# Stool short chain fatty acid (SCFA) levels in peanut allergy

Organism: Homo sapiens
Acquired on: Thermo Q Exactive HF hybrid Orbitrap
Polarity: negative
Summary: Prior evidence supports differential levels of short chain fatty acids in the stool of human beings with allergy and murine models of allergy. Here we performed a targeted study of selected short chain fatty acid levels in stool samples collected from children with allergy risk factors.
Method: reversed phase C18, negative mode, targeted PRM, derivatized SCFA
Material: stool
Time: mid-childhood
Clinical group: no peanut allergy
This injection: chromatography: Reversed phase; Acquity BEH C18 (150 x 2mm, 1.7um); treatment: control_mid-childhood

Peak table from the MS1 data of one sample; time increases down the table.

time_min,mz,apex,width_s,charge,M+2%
10.05,387.026,1.1e4,4,-,-
10.05,247.001,1.0e4,4,-,-
10.06,246.981,3.0e4,13,-,-
10.06,405.017,1.6e4,31,-,-
10.06,265.911,1.4e4,6,-,-
10.06,244.154,1.0e4,4,-,-
10.07,189.921,1.2e4,4,-,-
10.07,242.176,1.2e4,4,-,-
10.07,174.997,1.2e4,14,-,-
10.07,326.904,1.2e4,4,-,-
10.07,327.180,1.1e4,4,-,-
10.07,240.929,1.0e4,4,-,-
10.07,184.051,1.4e4,3,-,-
10.07,365.148,1.0e4,2,-,-
10.08,163.897,2.6e4,28,-,-
10.08,217.865,1.7e4,4,-,-
10.08,186.929,1.3e4,3,-,-
10.08,257.819,2.4e4,30,-,-
10.08,303.218,2.2e4,5,-,-
10.08,209.004,1.1e4,1,-,-
10.08,179.936,1.1e4,3,-,-
10.09,260.996,1.2e4,4,-,-
10.09,243.947,1.1e4,2,-,-
10.09,328.131,1.0e4,3,-,-
10.09,229.144,4.2e4,5,-,-
10.09,204.934,1.6e4,8,-,-
10.09,341.004,1.4e4,6,-,-
10.09,276.992,1.2e4,5,-,-
10.10,336.176,2.1e4,7,-,-
10.10,252.903,1.3e4,4,-,-
10.10,312.172,1.1e4,5,-,-
10.11,209.080,3.0e4,4,-,-
10.11,340.824,2.2e4,4,-,-
10.11,255.026,1.1e4,3,-,-
10.12,294.870,1.4e4,6,-,-
10.12,154.923,1.3e4,6,-,-
10.12,241.882,1.2e4,6,-,-
10.12,163.907,1.2e4,6,-,-
10.12,310.997,1.1e4,8,-,-
10.12,160.982,1.0e4,3,-,-
10.12,187.098,2.1e4,2,-,-
10.12,259.001,1.9e4,58,-,-
10.13,190.948,2.4e4,14,-,-
10.13,159.981,1.5e4,20,-,-
10.14,313.106,2.0e4,5,-,-
10.14,167.065,1.9e4,10,-,-
10.14,262.085,1.9e4,2,-,-
10.14,159.056,1.8e4,3,-,-
10.14,298.142,1.8e4,5,-,-
10.14,296.090,1.7e4,4,-,-
10.14,246.063,1.6e4,4,-,-
10.14,341.148,1.5e4,3,-,-
10.14,302.101,1.3e4,2,-,-
10.14,231.089,5.8e4,6,-,-
10.14,294.111,5.0e4,2,-,-
10.14,248.079,4.7e4,5,-,-
10.14,215.105,4.2e4,3,-,-
10.14,238.085,4.0e4,4,-,-
10.14,195.067,3.9e4,6,-,-
10.14,203.068,3.8e4,6,-,-
10.14,301.106,3.7e4,2,-,-
10.14,235.074,3.3e4,4,-,-
10.14,211.062,3.3e4,2,-,-
10.14,241.121,2.6e4,5,-,-
10.14,284.090,2.5e4,11,-,-
10.14,292.096,2.3e4,8,-,-
10.14,217.109,2.3e4,9,-,-
10.14,222.063,2.3e4,6,-,-
10.14,254.079,2.2e4,2,-,-
10.14,199.081,2.1e4,6,-,-
10.14,295.095,2.0e4,9,-,-
10.14,333.122,2.0e4,2,-,-
10.14,183.088,1.9e4,5,-,-
10.14,161.035,1.6e4,4,-,-
10.14,185.066,1.6e4,4,-,-
10.14,229.092,1.5e4,3,-,-
10.14,206.093,1.4e4,2,-,-
10.14,242.079,2.3e4,6,-,-
10.14,199.039,2.3e4,9,-,-
10.14,266.090,1.8e4,8,-,-
10.15,213.055,1.3e4,1,-,-
10.15,259.131,1.4e4,3,-,-
10.16,414.117,1.7e4,3,-,-
10.17,291.111,2.2e4,8,-,-
10.17,176.082,6.2e4,9,-,-
10.17,262.095,6.1e4,6,-,-
10.17,227.068,6.1e4,3,-,-
10.17,200.067,6.0e4,5,-,-
10.17,214.083,6.0e4,6,-,-
10.17,158.071,5.9e4,5,-,-
10.17,296.127,5.9e4,3,-,-
10.17,256.084,5.7e4,2,-,-
10.17,189.041,5.7e4,5,-,-
10.17,222.078,5.6e4,4,-,-
10.17,256.095,5.5e4,3,-,-
10.17,270.111,5.4e4,5,-,-
10.17,298.106,5.4e4,1,-,-
10.17,242.068,5.3e4,2,-,-
10.17,237.099,5.3e4,5,-,-
10.17,250.095,5.3e4,6,-,-
10.17,251.105,5.3e4,7,-,-
10.17,229.073,5.2e4,4,-,-
10.17,187.073,5.2e4,5,-,-
10.17,312.122,5.1e4,4,-,-
10.17,297.111,5.1e4,1,-,-
10.17,186.067,5.0e4,6,-,-
10.17,197.083,5.0e4,5,-,-
10.17,181.051,4.9e4,2,-,-
10.17,286.106,4.9e4,1,-,-
10.17,245.079,4.9e4,3,-,-
10.17,215.057,4.9e4,6,-,-
10.17,211.084,4.8e4,5,-,-
10.17,300.122,4.8e4,5,-,-
10.17,283.095,4.7e4,5,-,-
10.17,257.079,4.7e4,5,-,-
10.17,236.079,4.7e4,6,-,-
10.17,254.105,4.7e4,3,-,-
10.17,261.111,4.7e4,5,-,-
10.17,264.100,4.6e4,6,-,-
10.17,238.073,4.6e4,3,-,-
10.17,284.127,4.6e4,5,-,-
10.17,208.084,4.6e4,6,-,-
10.17,266.116,4.6e4,3,-,-
10.17,260.115,4.5e4,4,-,-
10.17,208.063,4.4e4,2,-,-
10.17,270.100,4.4e4,5,-,-
10.17,158.054,4.4e4,9,-,-
10.17,276.110,4.4e4,4,-,-
10.17,168.041,4.3e4,6,-,-
10.17,280.095,4.3e4,6,-,-
10.17,174.041,4.3e4,6,-,-
10.17,153.030,4.2e4,6,-,-
10.17,226.084,4.2e4,6,-,-
10.17,281.116,4.1e4,4,-,-
10.17,194.068,4.0e4,5,-,-
10.17,227.094,4.0e4,1,-,-
10.17,204.077,4.0e4,2,-,-
10.17,277.106,4.0e4,1,-,-
10.17,233.104,4.0e4,4,-,-
10.17,240.100,4.0e4,5,-,-
10.17,233.068,3.9e4,6,-,-
10.17,239.068,3.9e4,3,-,-
10.17,221.104,3.9e4,6,-,-
10.17,239.079,3.9e4,5,-,-
10.17,321.122,3.8e4,1,-,-
10.17,163.051,3.8e4,4,-,-
10.17,272.116,3.8e4,3,-,-
10.17,247.084,3.8e4,4,-,-
10.17,249.099,3.8e4,8,-,-
10.17,278.116,3.7e4,2,-,-
10.17,323.138,3.7e4,5,-,-
10.17,274.095,3.7e4,7,-,-
10.17,188.082,3.7e4,4,-,-
10.17,220.073,3.6e4,1,-,-
10.17,245.116,3.6e4,6,-,-
10.17,253.094,3.6e4,3,-,-
10.17,207.052,3.5e4,5,-,-
10.17,226.110,3.5e4,6,-,-
10.17,275.090,3.5e4,5,-,-
10.17,260.079,3.5e4,8,-,-
10.17,248.115,3.5e4,4,-,-
10.17,299.126,3.5e4,7,-,-
10.17,303.121,3.5e4,5,-,-
10.17,186.041,3.5e4,3,-,-
10.17,310.106,3.4e4,3,-,-
10.17,315.121,3.4e4,5,-,-
10.17,188.046,3.4e4,3,-,-
10.17,198.088,3.4e4,9,-,-
10.17,233.079,3.4e4,3,-,-
10.17,180.041,3.4e4,6,-,-
10.17,244.095,3.4e4,5,-,-
10.17,265.085,3.4e4,5,-,-
10.17,222.099,3.4e4,10,-,-
10.17,252.089,3.3e4,5,-,-
10.17,225.099,3.2e4,3,-,-
10.17,335.138,3.2e4,5,-,-
10.17,244.120,3.1e4,5,-,-
10.17,206.104,3.1e4,9,-,-
10.17,225.078,3.1e4,4,-,-
10.17,165.066,3.1e4,7,-,-
10.17,325.117,3.0e4,5,-,-
10.17,253.121,2.9e4,5,-,-
10.17,156.041,2.9e4,5,-,-
10.17,275.126,2.9e4,9,-,-
10.17,201.041,2.9e4,2,-,-
10.17,272.090,2.9e4,9,-,-
10.17,236.094,2.8e4,2,-,-
10.17,280.105,2.8e4,9,-,-
10.17,197.046,2.7e4,2,-,-
10.17,243.089,2.7e4,7,-,-
10.17,204.052,2.6e4,8,-,-
10.17,342.132,2.6e4,5,-,-
10.17,291.121,2.6e4,7,-,-
10.17,274.106,2.5e4,11,-,-
10.17,153.041,2.5e4,8,-,-
10.17,320.127,2.5e4,6,-,-
10.17,286.095,2.5e4,8,-,-
10.17,278.126,2.4e4,2,-,-
10.17,338.137,2.4e4,12,-,-
10.17,219.052,2.4e4,9,-,-
10.17,174.030,2.4e4,4,-,-
10.17,184.051,2.3e4,5,-,-
10.17,278.090,2.3e4,6,-,-
10.17,283.106,2.3e4,11,-,-
10.17,256.120,2.3e4,21,-,-
10.17,313.117,2.3e4,5,-,-
10.17,333.122,2.2e4,3,-,-
10.17,306.122,2.2e4,10,-,-
10.17,311.126,2.2e4,7,-,-
10.17,261.099,2.2e4,9,-,-
10.17,265.121,2.2e4,8,-,-
10.17,234.063,2.1e4,5,-,-
10.17,280.132,2.1e4,6,-,-
10.17,179.065,2.1e4,8,-,-
10.17,311.138,2.1e4,7,-,-
10.17,181.061,2.1e4,6,-,-
10.17,224.068,2.0e4,5,-,-
10.17,251.115,2.0e4,4,-,-
10.17,209.104,2.0e4,9,-,-
10.17,322.106,1.9e4,4,-,-
10.17,277.095,1.9e4,2,-,-
10.17,352.128,1.9e4,4,-,-
10.17,272.127,1.9e4,2,-,-
10.17,209.083,1.9e4,5,-,-
10.17,327.133,1.8e4,6,-,-
10.17,290.126,1.8e4,6,-,-
10.17,281.127,1.7e4,3,-,-
10.17,319.116,1.7e4,2,-,-
10.17,179.046,1.6e4,4,-,-
10.17,314.101,1.6e4,2,-,-
10.18,249.110,2.0e4,2,-,-
10.18,167.036,1.9e4,9,-,-
10.19,217.928,1.5e4,2,-,-
10.19,294.870,1.3e4,2,-,-
10.19,162.893,1.1e4,2,-,-
10.20,351.124,1.8e4,4,-,-
10.20,234.912,1.3e4,4,-,-
10.20,328.904,1.1e4,2,-,-
10.20,305.119,3.8e4,5,-,-
10.20,210.096,1.9e4,2,-,-
10.20,163.897,1.7e4,4,-,-
10.20,204.934,1.7e4,2,-,-
10.20,215.930,1.6e4,2,-,-
10.20,265.911,1.3e4,2,-,-
10.20,326.904,1.1e4,2,-,-
10.21,276.992,1.3e4,2,-,-
10.21,358.995,1.3e4,2,-,-
10.21,258.111,3.2e4,3,-,-
10.21,294.121,2.0e4,6,-,-
10.21,226.050,1.7e4,2,-,-
10.21,260.996,1.5e4,11,-,-
10.22,188.933,1.4e4,5,-,-
10.22,182.047,4.6e4,2,-,-
10.22,279.100,4.5e4,2,-,-
10.22,309.122,4.2e4,2,-,-
10.22,289.106,4.0e4,2,-,-
10.22,287.126,3.9e4,2,-,-
10.22,308.127,3.5e4,2,-,-
10.22,264.110,3.4e4,2,-,-
10.22,250.085,3.4e4,2,-,-
10.22,276.100,3.3e4,4,-,-
10.22,199.098,3.2e4,5,-,-
10.22,202.109,3.2e4,6,-,-
10.22,306.111,3.1e4,6,-,-
10.22,162.041,2.9e4,2,-,-
10.22,212.067,2.8e4,2,-,-
10.22,351.133,2.8e4,9,-,-
10.22,267.111,2.7e4,3,-,-
10.22,252.110,2.6e4,12,-,-
10.22,292.105,2.5e4,5,-,-
10.22,171.031,2.4e4,6,-,-
10.22,305.127,2.3e4,3,-,-
10.22,202.081,2.3e4,2,-,-
10.22,224.058,2.3e4,14,-,-
10.22,310.142,2.2e4,9,-,-
10.22,234.063,2.1e4,4,-,-
10.22,280.132,2.0e4,7,-,-
10.22,241.050,2.0e4,3,-,-
10.22,272.127,2.0e4,2,-,-
10.22,206.076,2.0e4,8,-,-
10.22,238.110,2.0e4,8,-,-
10.22,330.132,1.9e4,17,-,-
10.22,290.116,1.9e4,11,-,-
10.22,225.063,1.8e4,3,-,-
10.22,199.081,1.7e4,6,-,-
10.22,266.105,1.6e4,7,-,-
10.22,206.093,1.5e4,5,-,-
10.22,236.115,1.4e4,2,-,-
10.23,187.073,4.5e4,8,-,-
10.23,189.089,4.0e4,2,-,-
10.23,203.076,3.0e4,2,-,-
10.23,288.110,2.5e4,12,-,-
10.23,391.001,2.0e4,60,-,-
10.23,192.060,2.0e4,10,-,-
10.23,194.076,2.0e4,8,-,-
10.23,353.148,2.0e4,7,-,-
10.23,185.057,1.9e4,11,-,-
10.23,292.132,1.7e4,6,-,-
10.23,341.004,1.6e4,8,-,-
10.23,163.098,1.5e4,3,-,-
10.23,237.930,1.1e4,5,-,-
10.23,156.894,1.1e4,2,-,-
10.23,252.903,1.5e4,5,-,-
10.24,200.023,3.2e4,5,-,-
10.24,165.043,2.6e4,4,-,-
10.24,238.995,2.6e4,11,-,-
10.24,264.056,2.1e4,4,-,-
10.24,379.080,2.1e4,4,-,-
10.24,162.838,1.8e4,7,-,-
10.24,198.936,1.3e4,2,-,-
10.25,240.911,1.4e4,8,-,-
10.25,162.893,1.0e4,3,-,-
10.25,325.013,1.6e4,10,-,-
10.25,196.885,1.1e4,3,-,-
10.26,257.819,1.9e4,8,-,-
10.26,204.934,1.8e4,4,-,-
10.26,195.810,1.8e4,9,-,-
10.26,209.833,1.4e4,7,-,-
10.26,241.094,2.4e4,6,-,-
10.26,311.126,2.1e4,5,-,-
10.26,313.106,2.1e4,2,-,-
10.26,206.076,1.9e4,2,-,-
10.26,333.122,1.8e4,5,-,-
10.26,296.090,1.7e4,6,-,-
10.26,252.074,1.7e4,3,-,-
10.26,224.068,1.6e4,2,-,-
10.26,294.121,1.6e4,2,-,-
10.26,309.111,1.6e4,3,-,-
10.26,314.101,1.5e4,2,-,-
10.26,156.077,1.3e4,2,-,-
10.26,255.822,1.5e4,4,-,-
10.26,355.020,1.4e4,9,-,-
10.26,327.180,1.2e4,4,-,-
10.26,243.947,1.1e4,3,-,-
10.27,291.111,1.9e4,6,-,-
10.27,221.079,1.4e4,4,-,-
10.27,189.922,1.4e4,2,-,-
10.27,283.907,1.3e4,4,-,-
10.27,323.014,1.2e4,4,-,-
10.27,227.966,1.1e4,6,-,-
10.27,216.013,1.4e4,5,-,-
10.27,229.092,1.2e4,2,-,-
10.27,312.172,1.1e4,4,-,-
10.28,187.941,1.3e4,5,-,-
10.28,169.086,1.3e4,4,-,-
10.29,294.870,1.5e4,3,-,-
10.29,174.996,1.0e4,1,-,-
10.30,232.935,1.5e4,8,-,-
10.30,240.990,1.4e4,4,-,-
10.30,241.050,1.4e4,6,-,-
10.31,290.126,1.4e4,3,-,-
10.31,191.076,1.3e4,3,-,-
10.31,234.063,1.2e4,3,-,-
10.31,252.903,1.4e4,5,-,-
10.31,236.926,1.3e4,11,-,-
10.31,186.933,1.1e4,4,-,-
10.32,217.109,1.7e4,5,-,-
10.32,320.127,1.4e4,2,-,-
10.32,298.142,1.2e4,1,-,-
10.32,327.133,1.7e4,5,-,-
10.32,284.090,1.7e4,2,-,-
10.32,242.079,1.6e4,5,-,-
10.32,342.132,1.6e4,2,-,-
10.32,183.088,1.6e4,3,-,-
10.32,254.079,1.6e4,3,-,-
10.32,286.095,1.5e4,4,-,-
10.32,171.031,1.5e4,6,-,-
10.32,302.101,1.4e4,5,-,-
10.32,179.046,1.4e4,4,-,-
10.32,224.067,1.4e4,3,-,-
10.32,213.055,1.4e4,6,-,-
10.32,212.983,1.3e4,2,-,-
10.32,187.039,1.3e4,6,-,-
10.33,290.116,1.8e4,2,-,-
10.33,322.142,1.6e4,5,-,-
10.33,265.121,1.4e4,5,-,-
10.33,163.907,1.3e4,7,-,-
10.33,206.093,1.3e4,2,-,-
10.33,198.936,1.2e4,5,-,-
10.34,268.084,1.8e4,2,-,-
10.34,206.076,1.6e4,2,-,-
10.34,219.052,1.5e4,3,-,-
10.34,209.058,1.5e4,3,-,-
10.34,309.111,1.4e4,2,-,-
10.34,252.074,1.2e4,2,-,-
10.34,206.057,3.6e4,9,-,-
10.34,310.997,2.6e4,16,-,-
10.34,234.912,1.5e4,8,-,-
10.34,168.989,1.4e4,4,-,-
10.34,241.010,2.0e4,13,-,-
10.34,371.901,1.9e4,13,-,-
10.34,221.903,1.8e4,13,-,-
10.34,291.007,1.7e4,15,-,-
10.34,312.172,1.2e4,2,-,-
10.34,174.996,1.0e4,2,-,-
10.34,305.023,1.0e4,3,-,-
10.35,182.921,1.7e4,13,-,-
10.35,204.934,1.7e4,2,-,-
10.35,328.904,1.1e4,1,-,-
10.36,167.836,3.3e4,4,-,-
